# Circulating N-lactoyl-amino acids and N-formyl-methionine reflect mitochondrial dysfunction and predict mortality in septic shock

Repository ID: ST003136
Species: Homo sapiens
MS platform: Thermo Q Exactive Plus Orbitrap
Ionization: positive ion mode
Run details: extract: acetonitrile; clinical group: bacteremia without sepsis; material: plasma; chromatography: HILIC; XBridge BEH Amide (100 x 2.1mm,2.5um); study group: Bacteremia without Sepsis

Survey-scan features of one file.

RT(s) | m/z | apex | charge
254 | 412.196 | 1.7e5 | -
254 | 223.020 | 1.7e5 | -
254 | 418.143 | 1.7e5 | -
254 | 260.075 | 1.7e5 | -
254 | 337.141 | 1.6e5 | -
254 | 465.207 | 1.5e5 | -
254 | 161.092 | 1.5e5 | -
254 | 620.400 | 1.4e5 | -
254 | 256.104 | 1.2e5 | -
254 | 198.080 | 1.1e5 | -
254 | 361.139 | 1.1e5 | -
254 | 86.093 | 1.0e5 | -
254 | 315.112 | 9.6e4 | -
254 | 720.321 | 9.4e4 | -
254 | 239.100 | 8.7e4 | -
254 | 311.116 | 7.8e4 | -
255 | 443.225 | 9.3e5 | 1
255 | 146.117 | 8.2e5 | -
255 | 363.162 | 5.3e5 | -
255 | 188.092 | 4.9e5 | -
255 | 552.337 | 4.4e5 | 1
255 | 572.270 | 4.4e5 | -
255 | 577.225 | 4.4e5 | 1
255 | 341.180 | 3.1e5 | -
255 | 237.087 | 2.9e5 | -
255 | 176.066 | 2.7e5 | -
255 | 170.081 | 2.0e5 | -
255 | 686.337 | 2.0e5 | -
255 | 328.196 | 1.4e5 | -
255 | 251.200 | 1.3e5 | -
255 | 87.093 | 1.3e5 | -
255 | 581.239 | 8.7e4 | -
255 | 274.165 | 8.2e4 | -
256 | 319.136 | 1.1e6 | 1
256 | 537.232 | 5.9e5 | 1
256 | 273.048 | 5.2e5 | -
256 | 216.069 | 4.5e5 | -
256 | 370.207 | 3.1e5 | -
256 | 168.069 | 2.6e5 | -
256 | 190.107 | 2.6e5 | -
256 | 176.029 | 2.2e5 | -
256 | 139.039 | 2.1e5 | -
256 | 97.028 | 1.8e5 | -
256 | 184.064 | 1.7e5 | -
256 | 366.187 | 1.5e5 | -
256 | 190.050 | 1.4e5 | -
256 | 245.211 | 1.3e5 | -
256 | 243.084 | 1.1e5 | -
256 | 239.139 | 7.9e4 | -
258 | 257.074 | 1.4e6 | -
258 | 438.269 | 1.3e6 | -
258 | 137.068 | 4.6e5 | -
258 | 355.263 | 4.1e5 | 1
258 | 227.200 | 4.0e5 | -
258 | 550.322 | 3.9e5 | -
258 | 154.084 | 2.9e5 | -
258 | 132.066 | 2.9e5 | -
258 | 150.077 | 2.5e5 | -
258 | 97.076 | 2.4e5 | -
258 | 277.068 | 2.3e5 | -
258 | 150.091 | 2.0e5 | -
258 | 202.108 | 1.5e5 | -
258 | 286.114 | 1.5e5 | -
258 | 457.183 | 1.5e5 | -
258 | 558.290 | 1.2e5 | -
258 | 284.170 | 1.1e5 | -
258 | 616.344 | 1.1e5 | -
258 | 584.306 | 1.1e5 | -
258 | 640.368 | 1.0e5 | -
258 | 459.198 | 1.0e5 | -
258 | 103.050 | 9.7e4 | -
258 | 404.191 | 9.6e4 | -
258 | 563.245 | 9.1e4 | -
258 | 239.112 | 8.9e4 | -
258 | 306.137 | 8.4e4 | -
258 | 559.214 | 8.1e4 | -
259 | 441.209 | 1.3e6 | 1
259 | 230.139 | 5.2e5 | 1
259 | 283.032 | 4.9e5 | -
259 | 618.384 | 4.7e5 | 1
259 | 144.102 | 4.5e5 | -
259 | 225.084 | 4.1e5 | -
259 | 240.084 | 3.8e5 | -
259 | 223.107 | 3.8e5 | -
259 | 203.102 | 3.7e5 | -
259 | 289.040 | 3.4e5 | -
259 | 90.055 | 2.6e5 | -
259 | 190.155 | 2.3e5 | -
259 | 174.112 | 2.2e5 | -
259 | 384.222 | 2.0e5 | -
259 | 329.128 | 1.9e5 | -
259 | 533.110 | 1.9e5 | -
259 | 301.089 | 1.8e5 | -
259 | 155.045 | 1.6e5 | -
259 | 290.113 | 1.6e5 | -
259 | 505.184 | 1.5e5 | -
259 | 209.190 | 1.3e5 | -
259 | 70.065 | 1.3e5 | -
259 | 606.347 | 1.1e5 | -
259 | 369.129 | 1.0e5 | -
259 | 209.128 | 9.6e4 | -
259 | 189.164 | 8.7e4 | -
259 | 371.032 | 8.2e4 | -
259 | 467.154 | 7.3e4 | -
260 | 245.077 | 1.1e6 | 1
260 | 313.187 | 6.0e5 | -
260 | 396.072 | 4.1e5 | -
260 | 391.116 | 3.7e5 | -
260 | 209.055 | 3.2e5 | -
260 | 203.116 | 3.2e5 | -
260 | 198.058 | 2.9e5 | -
260 | 235.117 | 2.7e5 | -
260 | 311.181 | 2.7e5 | -
260 | 291.084 | 2.3e5 | -
260 | 207.123 | 2.3e5 | -
260 | 168.077 | 1.5e5 | -
260 | 197.081 | 1.4e5 | -
260 | 158.129 | 1.4e5 | -
260 | 192.102 | 1.4e5 | -
260 | 71.060 | 1.2e5 | -
260 | 179.045 | 1.1e5 | -
260 | 122.060 | 9.9e4 | -
260 | 147.059 | 9.7e4 | -
260 | 511.128 | 8.2e4 | -
261 | 467.177 | 4.7e5 | 1
261 | 263.139 | 3.1e5 | -
261 | 224.100 | 2.0e5 | -
261 | 238.107 | 1.2e5 | -
261 | 133.086 | 9.0e4 | -
262 | 287.160 | 9.2e5 | 1
262 | 258.074 | 6.0e5 | 1
262 | 181.073 | 5.4e5 | -
262 | 546.254 | 4.8e5 | 1
262 | 302.116 | 4.6e5 | -
262 | 336.105 | 4.5e5 | -
262 | 266.046 | 3.7e5 | -
262 | 422.111 | 3.5e5 | 1
262 | 551.209 | 3.3e5 | 1
262 | 225.185 | 2.8e5 | -
262 | 632.400 | 2.7e5 | 1
262 | 637.355 | 2.3e5 | 1
262 | 184.097 | 2.1e5 | -
262 | 401.216 | 2.1e5 | -
262 | 615.373 | 2.1e5 | 1
262 | 138.091 | 2.0e5 | -
262 | 403.320 | 1.8e5 | -
262 | 103.039 | 1.8e5 | -
262 | 215.064 | 1.7e5 | -
262 | 278.171 | 1.5e5 | -
262 | 174.124 | 1.3e5 | -
262 | 264.081 | 1.3e5 | -
262 | 444.093 | 1.3e5 | -
262 | 137.083 | 1.2e5 | -
262 | 313.115 | 1.0e5 | -
262 | 151.075 | 9.9e4 | -
262 | 383.206 | 9.6e4 | -
262 | 334.197 | 9.1e4 | -
262 | 196.097 | 8.7e4 | -
262 | 159.076 | 8.7e4 | -
262 | 604.332 | 8.6e4 | -
262 | 362.144 | 8.2e4 | -
262 | 205.082 | 7.7e4 | -
264 | 124.076 | 9.3e5 | 1
264 | 226.128 | 8.9e5 | -
264 | 163.096 | 7.5e5 | -
264 | 268.090 | 7.1e5 | 1
264 | 159.113 | 4.1e5 | -
264 | 191.091 | 3.8e5 | -
264 | 200.092 | 3.6e5 | -
264 | 300.087 | 2.6e5 | -
264 | 207.174 | 2.5e5 | -
264 | 277.090 | 2.3e5 | -
264 | 284.064 | 1.6e5 | -
264 | 223.169 | 1.6e5 | -
264 | 380.095 | 1.4e5 | -
264 | 445.218 | 1.4e5 | -
264 | 385.310 | 1.4e5 | -
264 | 463.190 | 1.3e5 | -
264 | 483.172 | 1.2e5 | -
264 | 597.363 | 9.2e4 | -
264 | 772.447 | 9.0e4 | -
264 | 448.217 | 8.8e4 | -
264 | 247.105 | 8.1e4 | -
264 | 453.172 | 7.6e4 | -
264 | 143.118 | 7.3e4 | -
265 | 129.055 | 1.1e6 | -
265 | 340.196 | 3.6e5 | -
265 | 278.105 | 2.8e5 | -
265 | 343.042 | 2.2e5 | -
265 | 349.050 | 1.7e5 | -
265 | 218.102 | 1.7e5 | -
265 | 228.086 | 1.4e5 | -
265 | 746.468 | 1.1e5 | -
266 | 144.065 | 9.9e5 | 1
266 | 198.076 | 8.3e5 | -
266 | 436.181 | 6.8e5 | -
266 | 550.322 | 4.9e5 | 1
266 | 171.113 | 3.0e5 | -
266 | 243.074 | 2.4e5 | -
266 | 279.134 | 2.1e5 | -
266 | 162.022 | 1.9e5 | -
266 | 127.039 | 1.8e5 | -
266 | 409.200 | 1.7e5 | -
266 | 266.106 | 1.2e5 | -
266 | 502.300 | 1.2e5 | -
266 | 172.083 | 1.0e5 | -
266 | 660.321 | 8.7e4 | -
266 | 165.013 | 8.5e4 | -
266 | 252.090 | 8.3e4 | -
267 | 372.195 | 1.4e6 | 1
267 | 217.068 | 8.1e5 | 1
267 | 140.070 | 7.4e5 | -
267 | 156.065 | 6.1e5 | -
267 | 188.128 | 5.0e5 | -
267 | 176.066 | 3.7e5 | -
267 | 237.019 | 3.3e5 | -
267 | 330.158 | 3.3e5 | -
267 | 98.060 | 3.2e5 | -
267 | 176.092 | 3.2e5 | -
267 | 275.123 | 3.1e5 | -
267 | 348.238 | 2.9e5 | -
267 | 174.076 | 2.7e5 | -
267 | 180.063 | 2.5e5 | -
267 | 416.184 | 2.4e5 | -
267 | 181.053 | 2.1e5 | -
267 | 175.086 | 1.8e5 | -
267 | 274.072 | 1.7e5 | -
267 | 104.992 | 1.7e5 | -
267 | 233.113 | 1.6e5 | -
267 | 325.053 | 1.5e5 | -
267 | 231.134 | 1.4e5 | -
267 | 297.105 | 1.3e5 | -
267 | 394.177 | 1.2e5 | -
267 | 288.101 | 1.1e5 | -
267 | 392.095 | 1.0e5 | -
267 | 127.050 | 1.0e5 | -
267 | 257.113 | 9.5e4 | -
267 | 300.143 | 9.4e4 | -
267 | 462.194 | 9.2e4 | -
267 | 234.079 | 9.0e4 | -
267 | 367.099 | 9.0e4 | -
267 | 438.166 | 8.8e4 | -
267 | 99.066 | 8.3e4 | -
268 | 172.097 | 1.3e6 | 1
268 | 104.107 | 1.1e6 | -
268 | 148.097 | 1.0e6 | 1
268 | 215.103 | 8.9e5 | 1
268 | 277.116 | 4.3e5 | -
268 | 203.081 | 3.5e5 | -
268 | 353.191 | 2.7e5 | -
268 | 560.130 | 2.2e5 | 1
268 | 196.058 | 1.8e5 | -
268 | 80.948 | 1.7e5 | -
268 | 428.218 | 1.5e5 | -
268 | 304.154 | 1.3e5 | -
268 | 98.071 | 1.0e5 | -
268 | 234.087 | 9.2e4 | -
270 | 162.112 | 7.5e5 | 1
270 | 186.112 | 5.7e5 | -
270 | 162.076 | 5.5e5 | -
270 | 206.040 | 3.8e5 | -
270 | 255.095 | 2.6e5 | -
270 | 120.066 | 2.4e5 | -
270 | 126.055 | 2.3e5 | -
270 | 189.087 | 2.1e5 | -
270 | 240.123 | 2.0e5 | -
270 | 383.094 | 1.9e5 | -
270 | 192.123 | 1.8e5 | -
270 | 152.071 | 1.7e5 | -
270 | 346.222 | 1.5e5 | -
270 | 140.037 | 1.4e5 | -
270 | 381.099 | 1.3e5 | -
270 | 237.123 | 1.2e5 | -
270 | 324.080 | 1.1e5 | -
270 | 194.078 | 1.1e5 | -
270 | 242.113 | 1.1e5 | -
270 | 339.068 | 9.8e4 | -
270 | 257.186 | 9.5e4 | -
270 | 293.090 | 8.3e4 | -
270 | 585.270 | 8.0e4 | -
270 | 295.086 | 7.6e4 | -
271 | 128.071 | 1.4e6 | 1
271 | 160.097 | 1.2e6 | -
271 | 211.069 | 8.5e5 | -
271 | 186.076 | 6.2e5 | 1
271 | 175.058 | 5.7e5 | -
271 | 102.055 | 5.4e5 | -
271 | 277.176 | 5.4e5 | -
271 | 335.111 | 4.7e5 | -
271 | 230.139 | 4.3e5 | -
271 | 104.071 | 3.1e5 | -
271 | 198.087 | 2.7e5 | -
271 | 86.062 | 2.6e5 | -
271 | 182.102 | 2.4e5 | -
271 | 245.113 | 2.3e5 | -
271 | 267.095 | 2.3e5 | -
271 | 334.115 | 1.4e5 | -
271 | 127.086 | 1.4e5 | -
271 | 481.132 | 1.3e5 | -
271 | 87.044 | 1.3e5 | -
271 | 96.044 | 1.3e5 | -
271 | 592.369 | 1.2e5 | -
271 | 465.169 | 1.2e5 | -
271 | 227.043 | 9.8e4 | -
271 | 87.057 | 9.8e4 | -
271 | 151.084 | 8.1e4 | -
272 | 187.058 | 1.4e6 | 1
272 | 142.086 | 1.1e6 | -
272 | 114.055 | 1.0e6 | 1
272 | 260.053 | 8.7e5 | 1
272 | 132.066 | 5.9e5 | -
272 | 165.076 | 4.0e5 | -
272 | 74.071 | 2.8e5 | -
272 | 184.037 | 2.1e5 | -
272 | 404.133 | 2.0e5 | -
272 | 154.048 | 1.8e5 | -
272 | 279.031 | 1.3e5 | -
272 | 121.040 | 1.2e5 | -
272 | 190.045 | 1.2e5 | -
272 | 321.078 | 1.2e5 | -
272 | 239.100 | 1.1e5 | -
272 | 119.070 | 9.6e4 | -
272 | 229.155 | 8.7e4 | -
272 | 359.124 | 8.4e4 | -
273 | 148.043 | 1.1e6 | -
273 | 102.037 | 5.6e5 | -
273 | 87.026 | 5.6e5 | -
273 | 175.071 | 4.3e5 | -
273 | 85.028 | 4.1e5 | -
273 | 194.022 | 3.8e5 | -
273 | 295.132 | 3.3e5 | -
273 | 371.147 | 2.2e5 | -
273 | 217.118 | 2.1e5 | -
273 | 151.055 | 2.0e5 | -
273 | 204.044 | 1.7e5 | -
273 | 146.027 | 1.2e5 | -
273 | 162.014 | 1.1e5 | -
273 | 217.019 | 1.1e5 | -
273 | 240.109 | 1.0e5 | -
273 | 164.037 | 9.7e4 | -
273 | 72.044 | 7.7e4 | -
274 | 102.055 | 1.4e6 | -
274 | 350.121 | 1.3e6 | 1
274 | 222.097 | 1.2e6 | 1
274 | 302.066 | 5.9e5 | -
274 | 151.058 | 5.2e5 | -
274 | 508.137 | 5.2e5 | 1
274 | 200.092 | 5.1e5 | -
274 | 247.079 | 5.0e5 | -
274 | 306.001 | 4.8e5 | 1
274 | 262.068 | 4.0e5 | -
274 | 356.141 | 4.0e5 | -
274 | 157.061 | 3.9e5 | -
274 | 433.070 | 3.9e5 | -
274 | 200.128 | 3.4e5 | -
274 | 302.196 | 3.2e5 | -
274 | 366.094 | 2.9e5 | -
274 | 228.117 | 2.5e5 | -
274 | 178.107 | 2.4e5 | -
274 | 174.087 | 2.0e5 | -
274 | 134.031 | 2.0e5 | -
274 | 252.109 | 1.9e5 | -
274 | 173.056 | 1.5e5 | -
274 | 141.102 | 1.3e5 | -
274 | 194.102 | 1.2e5 | -
274 | 105.113 | 1.2e5 | -
274 | 378.146 | 1.1e5 | -
274 | 372.114 | 1.1e5 | -
274 | 105.037 | 1.1e5 | -
274 | 159.065 | 1.1e5 | -
274 | 166.053 | 1.0e5 | -
274 | 283.140 | 1.0e5 | -
274 | 439.193 | 9.4e4 | -
274 | 178.089 | 7.7e4 | -
274 | 378.115 | 7.6e4 | -
275 | 507.147 | 4.3e5 | -
275 | 184.058 | 3.9e5 | -
275 | 329.080 | 3.3e5 | -
275 | 389.131 | 3.1e5 | -
275 | 387.085 | 3.0e5 | -
275 | 284.020 | 2.2e5 | -
275 | 478.130 | 1.9e5 | -
275 | 434.238 | 1.7e5 | -
275 | 141.066 | 1.1e5 | -
275 | 216.032 | 1.0e5 | -
275 | 321.975 | 8.0e4 | -
277 | 193.008 | 9.1e5 | -
277 | 502.191 | 7.0e5 | 1
277 | 367.149 | 4.0e5 | -
277 | 113.023 | 1.3e5 | -
278 | 372.103 | 7.8e4 | -
279 | 156.042 | 1.1e6 | -
279 | 501.237 | 9.1e5 | -
279 | 334.159 | 8.2e5 | -
279 | 262.178 | 7.9e5 | -
279 | 378.259 | 7.4e5 | -
279 | 340.169 | 6.8e5 | -
279 | 299.136 | 3.0e5 | -
279 | 275.196 | 2.5e5 | -
279 | 273.121 | 2.4e5 | -
